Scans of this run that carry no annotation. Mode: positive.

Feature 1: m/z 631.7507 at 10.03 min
#mass/charge  abundance
563.358  0.43
505.316  0.64
496.310  0.60
482.802  0.53
482.299  0.49
477.290  0.69
467.793  0.43
467.297  0.59
453.780  0.50
453.279  0.83
447.278  0.85
438.774  0.43
438.272  0.82
431.266  0.49
424.260  0.99
419.249  1.00
409.252  0.47
402.246  0.52
395.740  0.47
395.238  0.93
389.238  0.94
380.233  0.84
371.228  0.43
366.219  0.82
361.210  0.57
331.200  0.57
313.188  0.53
117.088  0.84

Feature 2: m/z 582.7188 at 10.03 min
#mass/charge  abundance
563.359  0.24
525.834  0.20
525.334  0.28
505.319  0.33
496.313  0.31
467.295  0.61
447.279  1.00
445.262  0.23
438.778  0.34
438.275  0.57
429.265  0.28
409.757  0.36
409.255  0.54
390.244  0.25
389.238  0.63
380.735  0.35
380.234  0.62
379.726  0.22
371.229  0.18
351.216  0.41
331.198  0.23
322.190  0.23
313.189  0.33
273.155  0.18
255.149  0.21
186.118  0.18
175.127  0.40
117.088  0.40

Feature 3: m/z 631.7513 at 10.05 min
#mass/charge  abundance
621.397  0.37
540.337  0.34
505.320  0.55
482.303  0.66
477.288  0.63
467.294  0.48
453.783  0.51
453.280  0.83
447.279  0.89
438.273  0.61
433.268  0.41
424.764  0.45
424.258  0.50
419.250  0.57
409.754  0.53
409.254  1.00
395.242  0.56
389.240  0.85
380.234  0.53
366.222  0.63
361.212  0.67
351.213  0.41
331.200  0.37
313.191  0.51
186.117  0.44
175.128  0.35
147.096  0.34
117.088  0.52

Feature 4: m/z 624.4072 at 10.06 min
#mass/charge  abundance
624.403  1.00
622.008  0.06
621.404  0.02
607.388  0.02
563.358  0.02
549.343  0.01
539.994  0.02
506.321  0.02
505.319  0.03
491.304  0.02
460.790  0.02
447.278  0.02
438.277  0.01
433.264  0.02
409.254  0.01
402.244  0.02
389.242  0.02
375.226  0.02
373.230  0.02
331.197  0.02
233.169  0.02
175.126  0.02
157.118  0.03
117.087  0.04
115.074  0.02
108.081  0.02
99.077  0.02
87.041  0.01

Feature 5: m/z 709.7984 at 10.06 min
#mass/charge  abundance
688.108  0.41
687.775  0.89
687.437  0.73
679.438  0.41
653.750  0.47
621.401  0.44
570.350  0.46
548.333  0.44
541.332  0.46
512.311  0.53
505.324  0.45
483.791  0.46
483.287  0.56
454.770  0.44
454.267  0.81
447.279  1.00
432.256  0.44
425.248  0.66
409.257  0.46
396.230  0.55
389.241  0.55
380.233  0.61
367.207  0.57
363.190  0.50
338.189  0.50
177.108  0.43
173.092  0.46
117.088  0.59

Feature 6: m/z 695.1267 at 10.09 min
#mass/charge  abundance
673.104  0.47
548.340  0.38
519.319  0.73
505.322  0.41
490.802  0.37
468.287  0.38
467.293  0.37
461.781  0.59
461.277  0.96
447.284  0.67
439.270  0.52
438.277  0.45
435.247  0.39
432.762  0.53
432.262  0.72
410.247  0.42
409.255  0.52
403.741  0.70
403.238  1.00
389.241  0.67
380.238  0.65
377.204  0.38
374.218  0.75
351.214  0.41
319.164  0.39
313.193  0.38
151.079  0.40
117.088  0.65

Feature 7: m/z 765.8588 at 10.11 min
#mass/charge  abundance
765.860  1.00
723.501  0.01
717.496  0.02
717.152  0.02
716.830  0.01
702.477  0.01
702.149  0.01
687.808  0.01
681.450  0.01
621.421  0.01
585.381  0.01
504.331  0.01
483.311  0.01
482.323  0.01
477.309  0.01
469.302  0.01
447.290  0.01
432.282  0.01
425.771  0.01
418.262  0.01
393.218  0.01
389.250  0.01
388.249  0.01
366.234  0.01
177.120  0.01
175.133  0.01
157.123  0.01
117.092  0.01

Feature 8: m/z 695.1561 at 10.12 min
#mass/charge  abundance
692.800  0.33
674.142  0.46
673.467  0.50
673.131  0.82
672.799  1.00
621.428  0.35
519.346  0.61
496.337  0.36
490.321  0.51
467.315  0.38
461.798  0.33
461.299  0.68
447.304  0.68
432.780  0.39
432.275  0.70
409.273  0.51
403.256  0.62
389.256  0.54
377.221  0.54
374.232  0.54
351.230  0.33
345.212  0.35
319.179  0.34
313.204  0.42
255.162  0.36
133.089  0.36
117.093  0.33
99.082  0.37

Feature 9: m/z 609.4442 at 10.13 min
#mass/charge  abundance
609.443  1.00
563.405  0.02
554.898  0.01
505.359  0.03
487.345  0.01
467.333  0.01
466.321  0.01
448.313  0.01
447.316  0.03
438.309  0.01
409.792  0.01
409.287  0.03
400.288  0.01
389.271  0.03
380.259  0.01
351.244  0.01
331.226  0.02
313.222  0.01
233.184  0.01
186.132  0.01
117.096  0.02
108.091  0.03
99.085  0.01
87.047  0.01

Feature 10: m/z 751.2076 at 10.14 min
#mass/charge  abundance
751.208  1.00
749.552  0.01
749.231  0.01
709.503  0.01
702.837  0.02
702.506  0.03
702.173  0.01
687.826  0.02
687.503  0.01
621.448  0.01
548.376  0.01
505.346  0.01
497.350  0.01
490.337  0.01
477.325  0.01
475.326  0.01
461.312  0.01
446.305  0.01
439.298  0.01
419.283  0.01
418.276  0.01
403.266  0.01
347.222  0.01
187.122  0.01
147.107  0.01
133.094  0.01
115.081  0.01
99.085  0.01

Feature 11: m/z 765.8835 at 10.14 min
#mass/charge  abundance
765.885  1.00
721.854  0.01
721.523  0.01
717.859  0.01
717.511  0.01
716.845  0.01
688.164  0.02
687.831  0.01
673.497  0.01
673.152  0.02
614.426  0.01
549.385  0.01
534.362  0.02
505.353  0.02
447.310  0.02
446.280  0.01
438.301  0.01
431.299  0.01
411.269  0.02
402.275  0.01
393.228  0.01
389.272  0.01
233.191  0.01
197.123  0.01
186.131  0.01
175.143  0.02
144.085  0.02
117.097  0.02

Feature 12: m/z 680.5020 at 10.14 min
#mass/charge  abundance
624.791  0.38
555.893  0.38
555.389  0.45
526.363  0.61
525.370  0.37
507.339  0.62
505.358  0.61
504.350  0.39
497.844  0.56
497.346  0.62
468.322  0.69
467.328  0.43
449.299  0.68
447.316  0.76
439.301  1.00
438.310  0.52
410.780  0.43
410.276  0.57
409.285  0.39
391.250  0.73
389.269  0.98
381.254  0.58
380.263  0.60
351.241  0.37
333.204  0.48
175.143  0.57
133.091  0.38
117.096  0.64

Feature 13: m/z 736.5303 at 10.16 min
#mass/charge  abundance
736.531  1.00
725.505  0.01
709.506  0.01
695.489  0.01
688.495  0.02
688.160  0.03
687.830  0.03
687.493  0.02
673.151  0.02
672.828  0.01
563.396  0.01
526.361  0.01
477.328  0.01
460.313  0.01
446.814  0.01
446.306  0.01
439.296  0.01
424.295  0.01
410.270  0.01
405.266  0.01
391.249  0.01
389.265  0.01
191.139  0.01
175.141  0.01
157.130  0.01
133.092  0.01
117.095  0.01
115.082  0.01

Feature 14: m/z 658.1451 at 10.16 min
#mass/charge  abundance
658.143  1.00
651.462  0.01
621.449  0.01
609.782  0.01
563.403  0.02
521.350  0.01
505.357  0.03
482.339  0.01
477.326  0.01
453.813  0.01
453.316  0.01
447.315  0.02
438.310  0.01
429.300  0.01
424.296  0.02
419.281  0.01
409.289  0.01
405.267  0.01
389.271  0.02
366.245  0.01
361.238  0.01
331.222  0.01
175.141  0.01
117.098  0.02
108.092  0.02
87.047  0.01

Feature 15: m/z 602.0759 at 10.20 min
#mass/charge  abundance
563.371  0.30
506.326  0.28
505.329  0.41
496.825  0.27
496.324  0.21
467.803  0.21
467.302  0.45
466.297  0.19
447.288  0.89
438.783  0.39
438.279  0.95
410.266  0.19
409.763  0.25
409.258  0.77
390.249  0.22
389.246  1.00
380.745  0.33
380.242  0.49
379.230  0.25
371.235  0.49
351.221  0.40
342.214  0.24
331.203  0.44
313.197  0.32
233.174  0.23
197.111  0.20
175.131  0.35
117.089  0.51

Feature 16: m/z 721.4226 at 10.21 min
#mass/charge  abundance
721.423  1.00
702.072  0.01
673.395  0.02
673.060  0.03
672.728  0.01
621.364  0.01
562.322  0.01
505.290  0.01
482.266  0.01
477.262  0.01
475.264  0.01
467.268  0.01
460.262  0.01
453.251  0.01
447.257  0.01
446.243  0.01
402.219  0.01
395.220  0.01
389.219  0.01
388.205  0.02
375.204  0.01
361.185  0.01
359.190  0.01
233.154  0.01
191.118  0.01
177.101  0.01
117.082  0.01
115.067  0.01

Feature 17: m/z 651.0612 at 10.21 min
#mass/charge  abundance
649.366  0.40
593.336  0.40
505.293  0.39
482.773  0.44
482.274  0.81
477.264  0.49
467.267  0.58
453.756  0.51
453.255  1.00
447.254  0.86
438.749  0.41
438.249  0.44
431.243  0.44
424.237  0.66
419.224  0.72
409.232  0.78
402.223  0.48
395.720  0.48
395.216  0.94
389.218  0.96
380.214  0.48
371.210  0.42
366.199  0.57
361.190  0.73
313.172  0.39
233.154  0.45
175.119  0.54
117.081  0.64

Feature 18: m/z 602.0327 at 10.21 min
#mass/charge  abundance
563.328  0.33
525.797  0.24
525.306  0.23
506.292  0.20
505.290  0.45
496.783  0.25
496.287  0.36
467.770  0.36
467.268  0.55
447.256  1.00
438.755  0.48
438.250  0.72
410.230  0.19
409.732  0.23
409.231  0.84
400.226  0.21
390.224  0.25
389.217  0.65
380.713  0.25
380.211  0.57
371.204  0.40
351.695  0.20
351.194  0.55
331.182  0.33
313.171  0.33
186.108  0.19
175.119  0.20
117.082  0.44

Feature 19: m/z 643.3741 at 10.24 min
#mass/charge  abundance
643.373  1.00
622.359  0.01
621.361  0.01
563.320  0.02
561.298  0.01
538.306  0.01
505.285  0.01
491.269  0.01
460.759  0.01
448.245  0.01
447.249  0.02
438.743  0.01
433.233  0.02
409.229  0.01
402.213  0.01
389.213  0.03
380.206  0.01
375.196  0.02
371.201  0.01
233.149  0.01
175.115  0.01
157.107  0.01
137.095  0.01
117.080  0.02
115.065  0.01
108.075  0.01
99.069  0.01
87.035  0.01

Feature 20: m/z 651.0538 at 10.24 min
#mass/charge  abundance
649.359  0.50
540.302  0.65
525.298  0.58
505.290  0.52
482.767  0.56
482.263  1.00
467.263  0.64
453.750  0.67
453.251  0.83
448.255  0.49
447.249  0.98
438.242  0.93
433.234  0.54
424.729  0.57
424.229  0.90
419.220  0.74
409.227  0.86
395.712  0.72
395.212  0.87
389.212  0.92
380.207  0.81
375.200  0.48
361.184  0.52
351.192  0.77
337.179  0.60
313.167  0.57
175.115  0.51
117.079  0.49

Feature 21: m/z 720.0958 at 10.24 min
#mass/charge  abundance
717.412  0.74
717.073  0.79
716.735  1.00
716.406  0.52
679.393  0.48
673.053  0.51
672.718  0.64
667.367  0.61
621.358  0.66
606.332  0.44
584.320  0.43
577.317  0.53
563.320  0.49
519.281  0.58
505.285  0.54
490.269  0.58
467.270  0.55
461.246  0.60
447.248  0.51
439.236  0.42
438.246  0.42
403.206  0.53
389.214  0.70
373.193  0.44
197.096  0.43
175.115  0.44
157.106  0.48
117.079  0.75

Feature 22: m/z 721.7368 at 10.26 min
#mass/charge  abundance
721.738  1.00
679.381  0.01
548.289  0.01
519.776  0.01
519.276  0.01
505.275  0.01
497.264  0.01
491.268  0.01
461.737  0.01
461.238  0.01
447.240  0.01
439.230  0.01
435.206  0.01
432.219  0.01
431.228  0.01
429.231  0.01
410.219  0.01
403.200  0.01
400.213  0.01
389.207  0.01
313.162  0.01
117.077  0.01
115.061  0.01

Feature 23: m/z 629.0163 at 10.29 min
#mass/charge  abundance
629.016  1.00
627.336  0.02
622.351  0.01
621.341  0.03
564.308  0.02
563.308  0.03
554.291  0.01
549.288  0.01
525.283  0.02
505.269  0.03
496.768  0.01
487.260  0.01
467.245  0.01
448.241  0.01
447.237  0.03
438.234  0.03
429.227  0.01
409.217  0.02
389.200  0.04
380.196  0.03
313.156  0.01
233.147  0.02
186.100  0.01
175.111  0.02
117.074  0.02
108.071  0.01

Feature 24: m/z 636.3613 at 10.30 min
#mass/charge  abundance
549.290  0.36
518.277  0.37
505.271  0.39
496.767  0.34
496.262  0.41
491.257  0.54
489.258  0.76
467.250  0.72
460.742  0.39
460.241  0.65
448.237  0.35
447.237  0.77
438.231  0.70
433.222  0.72
431.726  0.40
431.222  1.00
409.215  0.74
402.207  0.46
389.203  0.75
380.199  0.42
375.189  0.57
373.190  0.79
371.189  0.34
313.158  0.41
255.125  0.35
186.100  0.42
175.110  0.37
117.077  0.63

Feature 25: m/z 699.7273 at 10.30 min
#mass/charge  abundance
697.698  0.42
679.376  0.47
644.022  0.47
643.686  1.00
643.351  1.00
526.275  0.47
507.250  0.42
505.267  0.47
497.755  0.60
497.260  0.83
489.258  0.43
468.241  0.81
467.248  0.51
449.214  0.60
447.238  0.80
439.221  0.67
438.231  0.47
417.211  0.45
410.705  0.59
410.205  0.77
409.212  0.63
391.180  0.71
389.201  0.90
381.189  0.64
380.197  0.55
351.183  0.52
177.089  0.47
117.077  0.57

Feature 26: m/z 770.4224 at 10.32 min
#mass/charge  abundance
770.422  1.00
768.424  0.01
737.420  0.01
723.060  0.01
722.730  0.01
722.399  0.02
722.067  0.04
721.728  0.06
721.393  0.03
707.047  0.01
706.721  0.02
693.046  0.01
692.717  0.02
692.381  0.03
692.056  0.02
657.349  0.01
637.328  0.01
496.259  0.01
468.239  0.01
461.233  0.01
432.211  0.01
425.223  0.01
424.217  0.01
402.706  0.01
396.188  0.01
359.172  0.01
117.078  0.01
99.067  0.01

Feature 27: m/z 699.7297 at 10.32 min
#mass/charge  abundance
677.712  0.42
677.372  0.77
644.019  0.44
555.294  0.37
526.775  0.37
526.277  0.55
505.274  0.47
497.762  0.43
497.262  0.70
468.740  0.37
468.242  0.58
467.249  0.41
447.240  0.61
439.727  0.44
439.225  1.00
438.734  0.38
410.207  0.79
409.213  0.51
391.183  0.43
389.203  0.45
381.192  0.53
380.196  0.72
352.170  0.38
351.181  0.38
333.146  0.43
313.160  0.42
177.091  0.40
117.076  0.50

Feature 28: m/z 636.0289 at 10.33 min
#mass/charge  abundance
563.310  0.43
518.282  0.34
505.275  0.64
496.271  0.48
491.259  0.42
489.262  0.50
460.742  0.34
460.247  1.00
447.236  0.89
438.230  0.36
433.226  0.70
432.224  0.34
431.227  0.64
429.227  0.41
409.214  0.98
402.712  0.46
402.208  0.76
389.204  0.88
380.199  0.53
375.191  0.52
373.192  0.58
351.185  0.58
313.162  0.38
299.147  0.33
186.100  0.33
175.112  0.37
117.077  0.36
115.063  0.36

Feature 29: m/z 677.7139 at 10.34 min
#mass/charge  abundance
677.713  1.00
675.609  0.02
675.358  0.01
675.113  0.01
629.688  0.01
629.354  0.02
629.018  0.01
621.346  0.01
593.315  0.01
563.310  0.01
505.276  0.01
482.757  0.01
482.259  0.01
453.241  0.01
448.242  0.01
447.239  0.01
438.237  0.01
419.212  0.01
409.216  0.01
389.202  0.02
373.192  0.01
371.197  0.02
361.180  0.01
186.104  0.01
175.115  0.02
157.102  0.01
117.076  0.01
115.061  0.01

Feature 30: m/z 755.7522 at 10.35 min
#mass/charge  abundance
755.754  1.00
723.397  0.01
708.072  0.01
707.729  0.01
707.391  0.04
707.059  0.04
706.722  0.04
692.734  0.02
692.393  0.01
692.054  0.01
681.365  0.01
678.052  0.01
677.383  0.01
651.345  0.01
633.336  0.01
593.309  0.01
548.802  0.01
547.291  0.01
439.723  0.01
431.234  0.01
424.221  0.01
419.212  0.01
409.203  0.01
388.700  0.01
388.200  0.01
375.180  0.01
374.181  0.02
115.063  0.01

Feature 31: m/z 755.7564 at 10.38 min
#mass/charge  abundance
755.756  1.00
737.422  0.01
725.387  0.01
723.392  0.01
711.392  0.01
707.720  0.01
707.400  0.01
702.380  0.01
692.052  0.01
677.379  0.02
628.837  0.01
621.347  0.01
541.284  0.01
534.276  0.01
512.267  0.01
490.254  0.01
482.262  0.01
468.251  0.01
467.259  0.01
447.240  0.01
419.212  0.01
405.205  0.01
396.202  0.01
373.189  0.01
367.175  0.02
363.158  0.01
305.125  0.01
177.091  0.01

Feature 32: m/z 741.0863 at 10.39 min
#mass/charge  abundance
741.086  1.00
725.392  0.01
695.376  0.01
693.063  0.02
692.723  0.03
692.390  0.04
692.060  0.02
677.384  0.01
665.370  0.01
651.361  0.01
628.689  0.01
548.297  0.01
535.280  0.01
526.286  0.01
497.263  0.01
468.241  0.01
467.257  0.01
461.236  0.01
453.248  0.01
417.731  0.01
405.201  0.01
403.206  0.01
389.213  0.01
377.174  0.01
374.191  0.01
352.177  0.01
133.068  0.01
99.067  0.01

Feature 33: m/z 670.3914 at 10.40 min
#mass/charge  abundance
629.032  0.44
628.692  0.60
540.295  0.52
511.281  0.70
505.284  0.49
482.759  0.60
482.262  0.96
477.253  0.48
467.254  0.78
453.746  0.53
453.243  1.00
447.247  0.96
438.240  0.67
424.226  0.90
419.216  0.79
409.222  1.00
395.208  0.74
389.209  0.74
380.204  0.73
375.197  0.47
366.189  0.61
361.181  0.67
351.185  0.44
313.167  0.48
186.105  0.55
175.115  0.57
172.092  0.68
117.077  0.66

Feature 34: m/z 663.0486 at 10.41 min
#mass/charge  abundance
663.045  1.00
643.696  0.02
621.351  0.04
607.346  0.01
563.316  0.02
549.301  0.01
547.308  0.01
505.284  0.03
491.264  0.02
467.765  0.01
447.247  0.03
433.232  0.02
431.230  0.02
409.221  0.03
402.717  0.02
389.207  0.02
380.203  0.01
371.209  0.01
345.675  0.01
331.176  0.02
314.159  0.01
313.165  0.01
233.149  0.01
175.116  0.01
157.105  0.02
117.077  0.04
108.072  0.01

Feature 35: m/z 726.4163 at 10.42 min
#mass/charge  abundance
726.417  1.00
723.435  0.01
709.399  0.01
707.064  0.01
689.626  0.01
678.392  0.02
678.055  0.05
677.721  0.04
677.387  0.03
623.326  0.01
511.282  0.01
505.284  0.01
497.270  0.01
482.264  0.01
475.254  0.01
468.249  0.01
463.241  0.01
447.245  0.01
419.220  0.01
417.222  0.01
405.205  0.01
402.722  0.01
391.189  0.01
389.210  0.01
186.104  0.01
157.109  0.01
117.079  0.01
108.071  0.01

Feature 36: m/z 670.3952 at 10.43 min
#mass/charge  abundance
667.621  0.49
569.320  0.45
540.302  0.43
505.282  0.55
489.273  0.41
482.763  0.43
482.262  0.62
477.259  0.40
467.258  0.51
460.253  0.55
453.750  0.48
453.246  1.00
447.246  0.81
438.241  0.59
424.730  0.40
424.229  0.63
419.218  0.65
409.723  0.49
409.226  0.72
402.216  0.55
395.209  0.65
389.210  0.74
380.207  0.46
366.195  0.49
361.181  0.54
186.104  0.45
175.116  0.40
117.078  0.69

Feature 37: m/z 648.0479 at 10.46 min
#mass/charge  abundance
648.047  1.00
645.616  0.02
629.041  0.02
628.699  0.02
621.360  0.04
583.343  0.01
563.325  0.02
505.288  0.05
467.260  0.02
448.257  0.02
447.249  0.03
438.245  0.03
409.230  0.03
389.213  0.04
380.212  0.02
351.199  0.02
331.177  0.02
313.171  0.02
255.130  0.02
197.096  0.01
175.117  0.02
118.084  0.02
117.081  0.03
115.067  0.02
108.076  0.02
99.070  0.02

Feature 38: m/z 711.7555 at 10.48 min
#mass/charge  abundance
711.756  1.00
709.938  0.01
709.418  0.01
692.407  0.01
678.386  0.01
664.062  0.01
663.724  0.02
663.394  0.03
663.059  0.03
662.726  0.02
563.329  0.01
505.288  0.01
504.797  0.01
504.287  0.01
496.286  0.01
482.267  0.01
463.252  0.01
447.255  0.01
446.246  0.01
431.236  0.01
405.211  0.01
402.219  0.01
389.219  0.01
347.176  0.01
175.117  0.01
117.081  0.01
115.067  0.01
99.071  0.01

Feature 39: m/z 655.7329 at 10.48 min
#mass/charge  abundance
547.320  0.46
505.290  0.42
496.783  0.39
489.283  0.50
467.269  0.54
460.767  0.42
460.261  0.53
447.255  0.69
438.751  0.70
438.250  0.70
433.241  1.00
431.242  0.64
409.731  0.40
409.230  0.95
402.724  0.55
402.224  0.71
389.221  0.86
380.713  0.36
380.215  0.45
375.204  0.65
373.204  0.65
371.212  0.36
351.698  0.38
351.194  0.42
344.187  0.48
313.174  0.53
233.156  0.47
117.081  0.43

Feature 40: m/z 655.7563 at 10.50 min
#mass/charge  abundance
547.337  0.40
525.323  0.33
518.318  0.33
505.311  0.34
496.308  0.43
489.799  0.52
489.297  0.60
467.784  0.38
467.285  0.68
460.279  0.42
447.273  0.45
438.266  0.51
433.254  0.49
431.256  0.74
409.749  0.33
409.246  0.81
402.742  0.45
402.240  1.00
389.231  0.60
380.228  0.61
375.218  0.44
373.220  0.65
331.191  0.45
317.177  0.34
313.184  0.57
233.164  0.34
175.124  0.43
117.084  0.61

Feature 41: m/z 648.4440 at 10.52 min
#mass/charge  abundance
648.444  1.00
646.176  0.01
645.928  0.01
645.679  0.01
645.431  0.01
622.426  0.01
621.421  0.01
564.385  0.01
563.380  0.01
505.336  0.02
496.329  0.01
467.814  0.01
467.309  0.01
448.295  0.01
447.296  0.02
438.790  0.01
438.288  0.01
409.269  0.01
389.252  0.02
380.246  0.01
371.242  0.01
351.226  0.01
331.209  0.01
313.199  0.01
175.134  0.01
117.093  0.01

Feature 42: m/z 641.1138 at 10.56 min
#mass/charge  abundance
621.418  0.44
563.379  0.32
554.370  0.25
545.364  0.25
525.350  0.40
505.334  0.33
496.829  0.37
496.330  0.61
468.311  0.25
467.811  0.26
467.310  1.00
447.292  0.94
438.788  0.41
438.286  0.90
437.280  0.26
429.287  0.23
409.769  0.61
409.268  0.91
389.252  0.82
380.750  0.38
380.246  0.75
371.240  0.40
351.225  0.37
331.207  0.36
313.200  0.58
233.175  0.28
175.134  0.35
117.091  0.43

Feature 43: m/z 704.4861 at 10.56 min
#mass/charge  abundance
702.461  0.31
679.463  0.30
663.120  0.32
662.779  0.35
649.105  0.42
648.774  0.65
648.438  1.00
648.107  0.66
563.384  0.33
505.335  0.32
504.325  0.51
496.329  0.36
475.307  0.41
467.308  0.42
463.293  0.35
453.294  0.46
447.292  0.56
446.785  0.34
446.284  0.66
438.286  0.61
417.264  0.65
405.246  0.36
389.250  0.64
388.241  0.51
380.246  0.38
347.208  0.31
313.199  0.31
249.171  0.31

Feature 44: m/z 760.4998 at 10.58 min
#mass/charge  abundance
760.501  1.00
756.817  0.01
741.161  0.02
740.808  0.02
713.143  0.02
712.808  0.02
712.472  0.03
712.134  0.05
711.805  0.07
711.466  0.05
697.460  0.02
697.137  0.02
696.793  0.02
648.422  0.03
648.092  0.02
511.821  0.01
482.304  0.01
463.295  0.02
453.287  0.01
447.284  0.01
446.277  0.01
417.259  0.02
395.244  0.02
388.237  0.02
373.247  0.01
366.225  0.01
347.198  0.02
255.154  0.01

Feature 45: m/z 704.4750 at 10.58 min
#mass/charge  abundance
702.452  0.43
682.452  0.36
682.117  0.47
662.766  0.34
649.099  0.38
648.765  0.38
648.427  0.90
648.094  1.00
533.341  0.28
505.327  0.31
504.316  0.38
482.297  0.32
475.297  0.41
467.301  0.35
447.285  0.33
446.776  0.41
446.271  0.63
438.281  0.39
417.256  0.42
409.261  0.31
405.241  0.28
389.244  0.28
388.235  0.47
380.238  0.39
359.213  0.31
347.199  0.30
342.217  0.27
117.091  0.29

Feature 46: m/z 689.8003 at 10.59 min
#mass/charge  abundance
648.761  0.34
648.431  0.74
648.091  1.00
540.344  0.28
511.833  0.28
511.330  0.40
489.312  0.27
482.802  0.36
482.306  0.65
467.298  0.29
453.790  0.34
453.287  0.54
447.285  0.38
438.280  0.38
424.266  0.44
419.253  0.50
409.760  0.28
409.258  0.31
402.251  0.24
395.747  0.26
395.245  0.64
389.244  0.27
380.240  0.35
366.222  0.29
255.156  0.27
186.122  0.32
175.134  0.28
117.090  0.28

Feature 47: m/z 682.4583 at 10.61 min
#mass/charge  abundance
682.457  1.00
679.454  0.02
663.446  0.02
662.778  0.02
645.911  0.01
621.409  0.01
607.387  0.01
563.373  0.01
489.811  0.01
467.308  0.02
460.297  0.01
447.283  0.02
438.283  0.01
431.779  0.01
431.272  0.02
419.255  0.01
409.765  0.01
409.262  0.01
402.762  0.01
389.250  0.01
380.246  0.01
313.197  0.01
233.174  0.01
175.132  0.01
157.121  0.02
117.088  0.01
108.083  0.01

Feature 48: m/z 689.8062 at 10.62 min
#mass/charge  abundance
667.775  0.46
651.417  0.45
648.775  0.40
648.437  0.45
648.097  1.00
540.348  0.50
525.343  0.51
511.326  0.65
482.808  0.45
482.309  0.57
467.302  0.83
453.289  0.84
447.287  0.67
438.786  0.39
438.283  0.47
424.769  0.62
424.267  0.91
419.259  0.57
409.762  0.39
409.262  0.72
395.744  0.43
395.245  0.53
389.250  0.42
380.243  0.44
366.729  0.42
366.228  0.67
337.207  0.40
117.090  0.55

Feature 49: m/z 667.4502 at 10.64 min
#mass/charge  abundance
667.451  1.00
664.450  0.02
664.111  0.02
648.771  0.05
648.439  0.09
648.102  0.14
622.414  0.02
621.413  0.04
564.375  0.02
563.373  0.02
525.357  0.02
505.329  0.03
496.329  0.04
467.816  0.02
467.307  0.02
447.297  0.03
438.285  0.03
409.764  0.02
409.260  0.03
389.252  0.04
379.234  0.02
186.126  0.02
175.128  0.02
157.102  0.02
117.090  0.02
108.085  0.02

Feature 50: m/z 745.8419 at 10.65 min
#mass/charge  abundance
745.842  1.00
737.507  0.01
698.131  0.01
697.816  0.01
697.477  0.02
697.142  0.03
696.808  0.03
693.207  0.01
681.436  0.01
679.459  0.01
497.322  0.01
496.325  0.01
447.296  0.01
446.282  0.01
439.787  0.01
438.286  0.01
431.274  0.01
410.257  0.01
409.271  0.01
402.766  0.01
373.238  0.01
366.228  0.01
313.199  0.01
233.178  0.01
191.127  0.01
157.125  0.01
117.092  0.01
115.078  0.01

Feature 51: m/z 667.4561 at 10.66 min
#mass/charge  abundance
667.457  1.00
663.781  0.02
648.780  0.02
648.443  0.03
648.107  0.05
621.416  0.03
583.408  0.01
563.375  0.01
506.340  0.02
505.334  0.02
496.340  0.01
495.328  0.01
467.819  0.01
467.315  0.03
448.293  0.01
447.294  0.04
438.793  0.01
409.767  0.02
389.248  0.02
380.747  0.01
380.248  0.03
342.224  0.01
313.201  0.02
157.124  0.01
157.103  0.01
117.092  0.01
108.088  0.01
99.079  0.02

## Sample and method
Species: Mus musculus
Acquired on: maXis
Sample: method: C18 reverse phase, positive ESI LC-MS/MS; treatment stage: Post-treatment; time: day after treatment: d14; treatment: pHMO in drinking water; material: feces
